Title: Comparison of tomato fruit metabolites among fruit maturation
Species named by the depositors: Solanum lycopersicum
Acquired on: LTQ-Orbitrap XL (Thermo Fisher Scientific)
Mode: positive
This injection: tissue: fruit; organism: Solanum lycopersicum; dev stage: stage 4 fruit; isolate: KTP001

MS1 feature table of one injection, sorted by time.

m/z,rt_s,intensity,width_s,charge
577.833,1650,4.9e4,15,3
577.820,1650,4.7e4,6,-
199.300,1651,7.1e4,43,-
578.203,1653,4.9e4,8,-
273.050,1653,4.8e4,15,-
176.528,1653,4.6e4,18,-
578.081,1653,4.5e4,11,-
543.280,1654,4.6e4,19,-
185.534,1654,4.1e4,18,-
199.301,1656,8.7e4,6,-
153.018,1656,8.4e4,14,-
147.044,1656,7.6e4,11,-
753.406,1656,7.5e4,11,1
357.028,1656,6.8e4,14,1
181.122,1656,6.2e4,47,-
577.898,1656,5.2e4,11,-
577.978,1656,4.8e4,29,-
190.048,1656,4.6e4,95,-
569.102,1657,1.0e5,14,1
1181.595,1657,5.0e4,10,1
578.067,1657,4.1e4,11,-
368.022,1658,1.6e5,15,1
273.090,1658,8.8e4,10,-
327.097,1658,6.3e4,6,-
273.096,1658,4.4e4,13,2
826.370,1660,4.4e4,13,-
327.102,1663,4.5e4,7,-
578.124,1667,4.0e4,22,-
327.106,1673,5.7e4,24,-
264.232,1675,9.7e4,10,1
235.175,1680,4.6e4,29,-
327.100,1684,5.3e4,16,-
420.223,1691,9.8e4,14,1
602.311,1693,7.6e4,11,-
235.184,1693,6.8e4,12,-
578.169,1694,4.0e4,27,-
199.300,1696,6.1e4,34,-
578.328,1698,4.4e4,7,-
246.170,1700,4.1e4,69,-
303.086,1701,1.3e5,12,1
199.297,1701,6.0e4,14,-
327.096,1705,6.3e4,18,-
596.328,1707,1.3e5,14,1
214.180,1709,1.3e5,32,1
434.202,1709,4.8e4,14,-
327.106,1717,6.2e4,25,-
404.264,1717,4.6e4,66,-
577.951,1717,4.5e4,23,-
918.506,1721,8.7e4,9,1
167.013,1721,6.3e4,1013,-
327.088,1723,5.4e4,11,-
235.175,1724,5.0e4,58,-
578.239,1728,4.1e4,30,-
578.210,1730,4.1e4,12,-
235.175,1733,5.3e4,14,-
577.885,1737,4.2e4,11,-
145.050,1739,2.2e5,231,-
327.111,1739,5.9e4,7,-
199.303,1740,6.9e4,14,-
246.152,1747,4.3e5,17,1
434.202,1747,7.3e4,14,-
327.089,1747,6.3e4,10,-
327.083,1749,5.1e4,14,-
399.165,1751,4.8e4,14,-
327.076,1751,4.0e4,9,-
199.301,1759,5.4e4,7,-
578.269,1768,4.6e4,5,-
327.100,1772,6.7e4,21,-
235.176,1772,6.5e4,42,-
578.059,1772,5.8e4,7,-
235.184,1774,6.9e4,18,-
244.191,1777,3.6e5,14,1
226.180,1777,2.8e5,16,1
982.486,1777,4.3e4,14,1
143.107,1777,4.0e4,30,-
199.295,1784,8.7e4,33,-
371.316,1784,7.7e4,169,1
327.093,1784,7.5e4,9,-
577.933,1784,6.0e4,13,-
190.057,1784,5.3e4,289,-
190.050,1784,5.2e4,161,-
199.292,1784,5.1e4,7,-
190.038,1784,5.0e4,80,-
190.047,1784,4.8e4,180,-
578.119,1784,4.8e4,12,-
577.998,1784,4.5e4,15,-
190.078,1784,4.2e4,278,-
765.950,1786,5.9e5,12,-
765.149,1786,4.1e5,15,1
776.954,1786,3.4e5,13,1
776.754,1786,3.2e5,13,1
777.154,1786,3.1e5,13,-
956.685,1786,2.9e5,10,-
956.435,1786,2.3e5,13,2
776.553,1786,2.1e5,7,1
777.354,1786,1.9e5,10,-
957.186,1786,1.5e5,15,-
970.940,1786,1.2e5,12,1
785.559,1786,9.3e4,15,-
785.759,1786,8.0e4,15,-
785.959,1786,7.9e4,12,-
970.690,1786,7.5e4,8,2
578.012,1786,6.7e4,15,-
786.159,1786,6.6e4,17,-
578.109,1786,4.4e4,22,-
199.298,1787,1.0e5,24,-
742.532,1787,8.5e4,15,-
956.184,1787,7.3e4,12,-
971.441,1787,6.1e4,7,-
578.131,1787,4.0e4,26,-
810.415,1789,2.8e5,29,2
834.377,1789,1.3e5,12,-
743.133,1789,1.1e5,12,-
126.055,1789,7.5e4,12,-
577.973,1789,5.3e4,17,-
1102.700,1789,5.2e4,35,-
577.950,1789,4.8e4,13,-
578.083,1789,4.5e4,12,-
928.163,1789,4.2e4,20,2
766.351,1791,1.0e5,12,-
382.029,1791,8.0e4,126,-
834.176,1791,7.6e4,15,1
928.414,1791,5.2e4,10,-
578.031,1791,4.9e4,19,-
818.413,1791,4.8e4,31,2
199.292,1791,4.1e4,8,-
742.733,1792,1.4e5,13,-
834.777,1792,8.3e4,17,-
743.334,1792,7.7e4,12,-
833.976,1792,4.8e4,8,1
436.342,1792,4.6e4,33,-
834.577,1794,1.4e5,7,-
742.933,1794,1.3e5,15,-
235.184,1794,9.1e4,10,-
113.132,1796,7.7e4,174,-
271.154,1798,4.1e4,31,-
171.149,1799,3.6e5,146,-
578.368,1799,4.2e4,14,-
199.301,1801,6.6e4,7,-
327.110,1803,6.7e4,12,-
578.308,1803,5.6e4,9,-
578.289,1803,4.3e4,16,-
578.271,1805,4.8e4,14,-
578.344,1805,4.8e4,14,-
158.154,1805,4.4e4,21,-
578.205,1808,4.5e4,24,-
294.264,1810,2.2e5,23,-
266.233,1810,9.6e4,23,-
235.187,1810,5.2e4,11,-
115.112,1812,6.7e4,23,-
327.071,1813,5.3e4,23,-
628.333,1813,4.2e4,11,-
173.154,1817,1.3e5,25,-
578.171,1817,4.0e4,28,-
577.896,1819,4.4e4,14,-
327.061,1822,6.5e4,19,-
364.233,1822,4.1e4,89,-
327.084,1831,6.9e4,19,-
235.177,1833,7.9e4,10,-
578.123,1836,4.8e4,25,-
327.090,1838,4.5e4,16,-
327.075,1840,7.0e4,9,-
199.300,1840,6.3e4,16,-
327.067,1845,5.3e4,19,-
199.298,1850,7.1e4,39,-
327.077,1852,6.8e4,18,-
578.201,1852,4.6e4,21,-
199.300,1857,7.1e4,7,-
235.175,1861,5.4e4,50,-
422.238,1861,5.1e4,14,-
199.290,1864,4.0e4,43,-
578.391,1873,4.7e4,19,-
199.294,1875,8.7e4,34,-
327.086,1879,7.3e4,27,-
578.029,1879,4.3e4,11,-
139.075,1879,4.0e4,227,-
379.038,1880,3.9e5,4146,1
818.412,1880,1.3e5,15,2
121.471,1880,8.2e4,13,-
578.125,1880,6.2e4,36,-
834.408,1880,6.1e4,15,-
540.612,1880,5.9e4,17,-
121.499,1880,5.9e4,15,-
198.499,1880,5.0e4,24,-
641.271,1880,4.8e4,33,-
578.271,1880,4.8e4,9,-
236.092,1880,4.7e4,34,-
1102.699,1880,4.2e4,38,-
239.128,1880,4.0e4,27,-
235.184,1882,8.7e4,40,-
578.212,1882,7.1e4,12,-
578.250,1882,6.7e4,17,-
578.155,1882,6.5e4,14,-
190.061,1882,6.5e4,57,-
578.113,1882,5.7e4,33,-
578.194,1882,4.7e4,22,-
190.033,1882,4.6e4,43,-
578.315,1882,4.5e4,15,-
149.023,1882,4.4e4,54,-
102.055,1883,3.2e5,126,-
